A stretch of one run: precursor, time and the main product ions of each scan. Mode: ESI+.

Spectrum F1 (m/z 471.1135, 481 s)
m/z 97.1056 (I=9); m/z 116.0626 (I=7); m/z 117.0552 (I=13); m/z 118.0534 (I=8); m/z 129.1444 (I=8)
m/z 172.1137 (I=100); m/z 181.9510 (I=9); m/z 287.1753 (I=13); m/z 288.0341 (I=7); m/z 319.2044 (I=8)
m/z 328.3105 (I=10); m/z 468.4714 (I=7); m/z 469.3872 (I=13)

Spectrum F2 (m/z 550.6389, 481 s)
m/z 182.1230 (I=52); m/z 272.0927 (I=62); m/z 296.3405 (I=38); m/z 298.3441 (I=62); m/z 302.0073 (I=52)
m/z 313.1774 (I=100); m/z 347.1684 (I=52); m/z 485.4398 (I=62); m/z 547.3630 (I=69); m/z 548.3512 (I=58)

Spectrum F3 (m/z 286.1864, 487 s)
m/z 130.0654 (I=7); m/z 146.0630 (I=18); m/z 147.0692 (I=11); m/z 154.0661 (I=6); m/z 159.0721 (I=8)
m/z 174.0564 (I=9); m/z 175.0627 (I=86); m/z 186.0550 (I=100); m/z 187.0616 (I=16); m/z 188.0688 (I=20)
m/z 200.0721 (I=14); m/z 201.0677 (I=7); m/z 202.0877 (I=14); m/z 240.1775 (I=8)

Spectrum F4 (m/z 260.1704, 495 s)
m/z 115.0574 (I=7); m/z 130.0662 (I=11); m/z 146.0637 (I=18); m/z 147.0681 (I=22); m/z 148.0733 (I=6)
m/z 162.0593 (I=6); m/z 173.0860 (I=7); m/z 175.0632 (I=100); m/z 176.0641 (I=34); m/z 186.0549 (I=12)
m/z 188.0707 (I=49); m/z 200.0762 (I=9); m/z 202.0867 (I=6); m/z 258.1469 (I=11)

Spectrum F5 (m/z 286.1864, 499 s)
m/z 147.0656 (I=12); m/z 154.0679 (I=5); m/z 159.0741 (I=8); m/z 162.0567 (I=5); m/z 172.0795 (I=6)
m/z 175.0634 (I=100); m/z 184.0719 (I=6); m/z 186.0562 (I=64); m/z 187.0577 (I=14); m/z 188.0713 (I=35)
m/z 189.0797 (I=16); m/z 200.0732 (I=8); m/z 201.0781 (I=12); m/z 202.0852 (I=13)

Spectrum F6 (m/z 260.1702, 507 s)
m/z 146.0611 (I=12); m/z 147.0702 (I=22); m/z 158.0603 (I=8); m/z 162.0573 (I=7); m/z 175.0636 (I=100)
m/z 176.0638 (I=8); m/z 184.0915 (I=8); m/z 186.0581 (I=7); m/z 188.0683 (I=22); m/z 190.0809 (I=6)
m/z 202.0934 (I=5); m/z 230.1238 (I=5); m/z 258.1426 (I=12); m/z 260.1671 (I=99)

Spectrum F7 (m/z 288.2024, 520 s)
m/z 132.0370 (I=7); m/z 146.0616 (I=12); m/z 159.0737 (I=8); m/z 175.0608 (I=51); m/z 186.0559 (I=30)
m/z 188.0732 (I=16); m/z 189.0825 (I=5); m/z 201.0791 (I=9); m/z 222.9377 (I=11); m/z 250.9372 (I=11)
m/z 286.1788 (I=50); m/z 288.1985 (I=100)

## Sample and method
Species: Pseudomonas aeruginosa
Mass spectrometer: microTOF LC
This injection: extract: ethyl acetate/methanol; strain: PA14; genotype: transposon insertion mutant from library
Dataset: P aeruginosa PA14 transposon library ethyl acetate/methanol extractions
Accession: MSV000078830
